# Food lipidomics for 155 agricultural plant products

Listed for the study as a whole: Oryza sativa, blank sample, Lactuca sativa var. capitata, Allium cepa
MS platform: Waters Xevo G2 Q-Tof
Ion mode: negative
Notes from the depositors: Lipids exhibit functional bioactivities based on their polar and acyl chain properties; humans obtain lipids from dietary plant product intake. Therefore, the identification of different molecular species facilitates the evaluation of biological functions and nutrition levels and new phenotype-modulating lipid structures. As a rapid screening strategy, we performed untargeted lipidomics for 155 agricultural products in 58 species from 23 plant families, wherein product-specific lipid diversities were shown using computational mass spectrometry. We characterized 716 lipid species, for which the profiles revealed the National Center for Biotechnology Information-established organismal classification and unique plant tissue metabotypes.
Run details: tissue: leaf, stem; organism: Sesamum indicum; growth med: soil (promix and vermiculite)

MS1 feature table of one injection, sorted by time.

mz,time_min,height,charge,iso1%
958.506,3.08,1.8e2,-,-
648.366,3.08,4.9e2,-,-
481.359,3.08,4.1e2,1,41
861.579,3.08,3.5e2,-,-
844.530,3.08,2.3e2,-,-
884.564,3.08,2.3e2,-,-
966.572,3.08,1.3e2,-,-
929.588,3.09,3.0e2,-,-
888.560,3.09,2.8e2,-,-
824.539,3.09,3.9e2,-,-
835.540,3.09,3.7e2,-,-
956.527,3.09,2.0e2,-,-
901.562,3.10,2.6e2,-,-
867.598,3.11,2.1e2,-,-
963.600,3.11,1.4e2,-,-
695.475,3.11,1.9e2,-,-
1030.550,3.11,1.2e2,-,-
827.522,3.11,4.6e2,-,-
257.824,3.11,2.4e2,-,-
136.051,3.11,1.5e2,-,-
195.811,3.12,6.8e2,-,-
844.563,3.12,2.6e2,-,-
219.848,3.12,3.9e2,-,-
832.513,3.12,2.5e2,-,-
135.054,3.12,2.1e2,-,-
134.037,3.12,2.1e2,-,-
973.570,3.12,1.7e2,-,-
957.517,3.12,1.4e2,-,-
111.006,3.13,2.2e2,-,-
107.025,3.13,1.9e2,-,-
884.601,3.13,1.6e2,-,-
841.561,3.14,1.2e2,-,-
168.989,3.14,2.2e2,-,-
814.511,3.14,2.1e2,-,-
180.839,3.15,6.3e2,-,-
857.514,3.15,1.8e2,-,-
911.593,3.15,2.8e2,-,-
144.881,3.15,2.0e2,-,-
320.721,3.15,1.8e2,-,-
200.862,3.15,1.6e2,-,-
123.059,3.15,1.4e2,-,-
221.844,3.16,2.9e2,-,-
227.800,3.16,1.5e2,-,-
825.498,3.16,5.2e2,1,20
852.518,3.16,3.7e2,-,-
636.417,3.16,3.5e2,-,-
854.533,3.16,3.1e2,-,-
123.054,3.16,1.9e2,-,-
106.042,3.16,1.7e2,-,-
116.928,3.16,1.6e2,-,-
833.546,3.16,1.3e2,-,-
824.547,3.17,3.5e2,-,-
842.570,3.17,3.5e2,-,-
127.051,3.17,1.3e2,-,-
195.809,3.18,4.4e2,-,-
884.571,3.18,3.4e2,-,-
144.884,3.18,2.0e2,-,-
134.891,3.19,1.4e2,-,-
817.551,3.20,5.4e2,-,-
142.883,3.20,2.1e2,-,-
121.043,3.20,1.4e2,-,-
788.467,3.20,4.7e2,-,-
671.468,3.20,2.2e2,-,-
327.291,3.20,1.8e2,-,-
936.452,3.22,6.4e2,-,-
939.404,3.22,6.2e2,-,-
159.978,3.23,3.8e2,-,-
799.480,3.23,2.4e2,-,-
856.545,3.23,1.3e2,-,-
800.545,3.24,5.8e2,-,-
979.381,3.24,4.5e2,-,-
922.606,3.24,2.7e2,-,-
111.010,3.25,3.7e2,-,-
713.444,3.26,3.4e2,-,-
944.524,3.26,3.1e2,1,59
971.551,3.26,2.2e2,-,-
599.390,3.28,5.1e2,-,-
662.380,3.28,4.1e2,-,-
495.371,3.28,3.2e2,-,-
144.926,3.28,2.7e2,-,-
107.023,3.28,1.6e2,-,-
860.580,3.29,4.7e2,-,-
299.203,3.29,4.6e2,-,-
665.425,3.29,5.5e2,-,-
600.390,3.29,5.0e2,-,-
624.405,3.29,3.5e2,-,-
555.394,3.29,3.0e2,-,-
180.841,3.31,6.8e2,-,-
930.592,3.31,3.1e2,-,-
834.452,3.31,1.9e2,-,-
134.035,3.31,1.7e2,-,-
633.436,3.33,5.4e2,-,-
257.823,3.33,1.2e2,-,-
912.597,3.33,3.7e2,-,-
219.845,3.33,3.6e2,-,-
867.503,3.33,3.3e2,-,-
818.568,3.33,3.2e2,-,-
830.508,3.33,2.6e2,-,-
636.414,3.33,2.4e2,-,-
904.586,3.33,1.7e2,-,-
739.468,3.34,3.6e2,-,-
837.497,3.34,2.8e2,-,-
795.516,3.34,1.5e2,-,-
817.549,3.35,2.8e2,-,-
635.439,3.38,3.2e2,-,-
101.931,3.38,1.9e2,-,-
324.720,3.38,1.9e2,-,-
614.419,3.39,4.8e2,-,-
907.491,3.39,4.1e2,-,-
980.559,3.39,3.1e2,-,-
639.434,3.39,2.0e2,-,-
180.839,3.42,6.3e2,-,-
320.719,3.42,2.9e2,-,-
660.448,3.42,2.6e2,-,-
909.557,3.43,6.9e2,1,77
834.541,3.45,2.8e2,-,-
979.586,3.45,6.3e2,-,-
947.536,3.45,2.9e2,-,-
671.463,3.45,1.7e2,-,-
195.816,3.46,4.6e2,-,-
843.492,3.46,1.5e2,-,-
888.602,3.48,2.4e2,-,-
914.452,3.49,5.0e2,-,-
767.488,3.49,4.3e2,-,-
1523.957,3.51,1.6e2,-,-
1023.590,3.51,1.3e2,-,-
692.455,3.57,5.2e2,-,-
133.043,3.57,3.7e2,-,-
974.555,3.61,7.1e2,-,-
794.496,3.61,3.5e2,-,-
1479.975,3.63,6.2e2,-,-
825.533,3.63,6.2e2,-,-
1562.989,3.66,3.3e2,-,-
729.481,3.66,2.6e2,-,-
769.498,3.69,5.8e2,-,-
776.542,3.72,6.8e2,-,-
772.503,3.72,4.0e2,-,-
299.204,3.72,2.9e2,-,-
998.612,3.74,3.3e2,-,-
861.536,3.77,6.7e2,1,54
848.539,3.77,2.0e2,-,-
827.555,3.81,6.4e2,-,-
935.508,3.81,5.2e2,-,-
1485.029,3.84,4.7e2,-,-
808.535,3.84,3.7e2,-,-
142.882,3.84,2.5e2,-,-
111.010,3.87,2.8e2,-,-
144.879,3.87,1.2e2,-,-
121.040,3.91,2.2e2,-,-
691.434,3.91,1.7e2,-,-
1447.027,3.95,4.0e2,-,-
1576.075,3.95,4.0e2,-,-
1501.071,3.95,3.5e2,-,-
1577.093,3.98,6.3e2,1,91
1496.084,3.98,5.1e2,-,-
845.551,3.98,5.1e2,-,-
1583.095,3.98,4.8e2,-,-
277.222,3.98,3.5e2,-,-
1505.102,3.98,2.4e2,-,-
733.507,4.05,7.0e2,-,-
788.550,4.05,6.6e2,-,-
975.619,4.05,4.0e2,-,-
279.235,4.05,2.7e2,-,-
159.978,4.05,1.3e2,-,-
144.881,4.08,2.5e2,-,-
873.580,4.11,4.5e2,-,-
694.455,4.11,3.7e2,-,-
691.421,4.11,2.3e2,-,-
775.527,4.11,1.4e2,-,-
1584.113,4.13,2.2e2,-,-
669.447,4.15,5.6e2,-,-
835.565,4.15,4.8e2,-,-
180.843,4.15,3.9e2,-,-
1579.125,4.15,1.9e2,-,-
662.478,4.17,5.1e2,-,-
255.232,4.17,2.5e2,-,-
811.554,4.19,5.4e2,-,-
1475.077,4.19,4.1e2,-,-
1502.063,4.19,1.4e2,-,-
1013.639,4.22,6.9e2,-,-
1496.100,4.22,4.2e2,-,-
937.544,4.22,4.0e2,-,-
1581.079,4.22,1.7e2,-,-
109.040,4.25,4.2e2,-,-
762.548,4.25,1.4e2,-,-
1587.140,4.28,4.2e2,-,-
671.455,4.28,4.2e2,-,-
843.603,4.28,2.9e2,-,-
111.012,4.28,2.6e2,-,-
148.051,4.28,1.9e2,-,-
722.511,4.28,1.4e2,-,-
144.878,4.28,1.4e2,-,-
984.500,4.31,7.1e2,-,-
191.022,4.31,5.7e2,-,-
790.555,4.31,4.4e2,-,-
792.549,4.31,4.2e2,-,-
1526.099,4.31,3.7e2,-,-
887.615,4.31,3.1e2,-,-
111.008,4.31,2.8e2,-,-
696.461,4.31,2.0e2,-,-
775.548,4.33,5.4e2,-,-
845.566,4.33,4.8e2,1,71
1010.517,4.33,1.2e2,-,-
837.564,4.36,5.9e2,-,-
983.513,4.36,5.4e2,-,-
1524.109,4.36,5.2e2,-,-
819.549,4.36,5.1e2,-,-
814.564,4.36,4.6e2,-,-
791.560,4.36,4.3e2,-,-
182.839,4.36,1.5e2,-,-
1530.170,4.37,3.6e2,-,-
299.200,4.37,3.4e2,-,-
782.547,4.39,6.1e2,-,-
685.493,4.39,2.0e2,-,-
142.881,4.39,1.5e2,-,-
1563.147,4.39,1.1e2,-,-
696.472,4.41,3.9e2,-,-
728.525,4.41,3.7e2,-,-
914.539,4.41,2.1e2,-,-
669.451,4.43,4.6e2,-,-
1564.153,4.43,4.1e2,-,-
745.552,4.43,3.9e2,-,-
109.038,4.43,3.7e2,-,-
981.528,4.45,5.7e2,1,79
1023.539,4.45,5.2e2,-,-
947.465,4.45,3.1e2,-,-
943.489,4.47,7.2e2,-,-
971.538,4.47,5.0e2,-,-
1058.573,4.51,7.0e2,-,-
1019.539,4.51,5.9e2,-,-
1009.540,4.51,5.6e2,-,-
1068.475,4.51,5.0e2,-,-
1035.548,4.51,4.0e2,-,-
1037.574,4.51,2.5e2,-,-
1032.550,4.51,1.7e2,-,-
853.608,4.53,6.4e2,-,-
807.584,4.53,6.4e2,1,63
965.653,4.53,4.8e2,-,-
1040.551,4.53,3.1e2,-,-
1026.558,4.57,4.5e2,-,-
693.458,4.59,6.1e2,-,-
863.629,4.59,5.4e2,-,-
963.583,4.59,3.6e2,-,-
844.593,4.61,5.4e2,-,-
969.656,4.61,3.8e2,-,-
669.458,4.64,5.6e2,-,-
821.580,4.64,3.6e2,-,-
299.196,4.64,3.1e2,-,-
794.553,4.64,2.4e2,-,-
794.616,4.65,3.4e2,-,-
109.040,4.67,6.2e2,-,-
847.585,4.67,5.1e2,1,84
670.442,4.67,2.9e2,-,-
873.602,4.67,2.7e2,-,-
695.482,4.69,6.6e2,-,-
582.540,4.69,6.3e2,-,-
842.589,4.69,2.9e2,-,-
1029.531,4.70,4.1e2,-,-
991.662,4.70,3.6e2,1,52
839.583,4.70,1.5e2,-,-
803.583,4.72,6.2e2,-,-
943.621,4.73,3.7e2,-,-
1016.542,4.73,1.7e2,-,-
819.594,4.74,5.7e2,-,-
1017.541,4.74,5.1e2,-,-
1027.547,4.74,5.0e2,-,-
1001.517,4.74,4.5e2,-,-
942.644,4.74,4.4e2,-,-
1026.555,4.74,3.3e2,-,-
774.605,4.74,2.2e2,-,-
709.576,4.74,1.7e2,-,-
191.024,4.76,4.0e2,-,-
975.535,4.76,3.6e2,-,-
993.509,4.76,3.1e2,-,-
100.934,4.77,6.3e2,-,-
1009.530,4.77,3.7e2,-,-
817.560,4.77,3.5e2,-,-
142.883,4.77,2.8e2,-,-
1042.570,4.77,2.2e2,-,-
134.896,4.77,1.1e2,-,-
806.594,4.79,4.3e2,-,-
123.057,4.79,2.4e2,-,-
958.526,4.79,2.3e2,-,-
1000.536,4.79,1.9e2,-,-
322.709,4.79,1.8e2,-,-
972.636,4.82,3.6e2,-,-
691.440,4.82,2.7e2,-,-
932.693,4.82,2.2e2,-,-
1017.671,4.85,5.7e2,-,-
913.566,4.85,4.3e2,-,-
913.642,4.87,5.0e2,-,-
144.878,4.87,3.4e2,-,-
756.559,4.87,3.1e2,-,-
875.668,4.87,2.6e2,-,-
849.585,4.87,2.2e2,-,-
1487.120,4.87,1.1e2,-,-
887.565,4.87,1.1e2,-,-
873.601,4.88,5.3e2,-,-
770.574,4.88,3.9e2,-,-
924.600,4.88,2.5e2,-,-
932.573,4.88,2.5e2,-,-
874.640,4.88,2.2e2,-,-
158.977,4.89,7.0e2,-,-
697.486,4.89,4.1e2,-,-
109.039,4.89,6.5e2,-,-
916.535,4.89,4.4e2,-,-
711.594,4.89,3.9e2,-,-
836.618,4.89,2.6e2,-,-
776.611,4.90,5.4e2,-,-
691.580,4.90,3.9e2,-,-
847.595,4.90,3.7e2,-,-
665.550,4.90,3.5e2,-,-
609.507,4.90,3.4e2,-,-
778.575,4.90,3.2e2,-,-
746.571,4.90,2.7e2,-,-
776.625,4.90,3.5e2,1,79
628.573,4.90,2.1e2,-,-
794.563,4.90,1.5e2,-,-
695.468,4.90,6.9e2,-,-
734.615,4.90,2.7e2,-,-
712.594,4.90,2.3e2,-,-
828.570,4.91,5.4e2,-,-
672.472,4.91,4.6e2,-,-
191.019,4.91,3.1e2,-,-
848.587,4.91,2.4e2,-,-
137.029,4.91,1.4e2,-,-
998.524,4.92,6.7e2,-,-
109.041,4.92,6.1e2,-,-
958.627,4.92,5.6e2,-,-
913.668,4.92,3.6e2,-,-
121.040,4.92,2.2e2,-,-
872.650,4.92,1.5e2,-,-
698.496,4.92,5.6e2,-,-
805.587,4.92,5.0e2,-,-
951.516,4.92,3.7e2,-,-
886.649,4.93,5.6e2,-,-
822.571,4.93,4.7e2,-,-
849.593,4.93,4.7e2,-,-
191.024,4.93,4.5e2,-,-
896.637,4.93,3.7e2,-,-
969.511,4.93,3.7e2,-,-
824.564,4.93,3.2e2,-,-
902.560,4.93,1.2e2,-,-
144.883,4.93,2.8e2,-,-
883.679,4.93,2.4e2,-,-
320.718,4.93,2.2e2,-,-
894.599,4.94,7.0e2,-,-
693.445,4.94,4.8e2,-,-
654.567,4.94,4.3e2,-,-
914.568,4.94,3.3e2,-,-
947.588,4.94,2.0e2,-,-
638.573,4.95,6.8e2,-,-
799.549,4.95,4.4e2,-,-
1000.511,4.95,3.0e2,-,-
676.546,4.95,2.5e2,-,-
767.564,4.97,1.4e2,-,-
802.567,5.00,6.1e2,-,-
191.015,5.00,3.7e2,-,-
694.455,5.01,1.8e2,-,-
110.043,5.01,1.1e2,-,-
855.586,5.02,3.2e2,-,-
996.704,5.02,2.5e2,-,-
1069.501,5.02,1.2e2,-,-
671.474,5.02,4.9e2,-,-
957.529,5.02,4.1e2,-,-
917.667,5.02,2.3e2,-,-
1007.519,5.02,1.7e2,-,-
1008.525,5.03,3.7e2,-,-
916.677,5.03,2.7e2,-,-
928.633,5.03,1.9e2,-,-
587.507,5.04,3.9e2,-,-
913.674,5.04,3.8e2,-,-
942.656,5.05,4.1e2,-,-
696.473,5.05,3.2e2,-,-
838.560,5.05,2.3e2,-,-
918.648,5.05,1.6e2,-,-
867.632,5.07,6.7e2,-,-
997.530,5.07,6.2e2,-,-
973.501,5.07,3.6e2,-,-
673.475,5.07,2.6e2,-,-
182.837,5.07,1.4e2,-,-
1022.500,5.07,1.2e2,-,-
926.633,5.08,4.2e2,-,-
996.548,5.08,3.2e2,-,-
838.570,5.08,2.5e2,-,-
109.043,5.09,4.7e2,-,-
693.462,5.09,3.2e2,-,-
877.646,5.09,2.6e2,-,-
984.542,5.09,2.1e2,-,-
885.638,5.09,6.4e2,1,52
796.594,5.09,4.0e2,-,-
951.517,5.09,2.8e2,-,-
144.884,5.09,2.7e2,-,-
885.656,5.10,3.8e2,-,-
101.937,5.10,2.2e2,-,-
1015.489,5.10,1.4e2,-,-
868.655,5.11,6.5e2,1,56
637.509,5.11,4.9e2,-,-
698.488,5.11,2.6e2,-,-
986.528,5.12,3.3e2,-,-
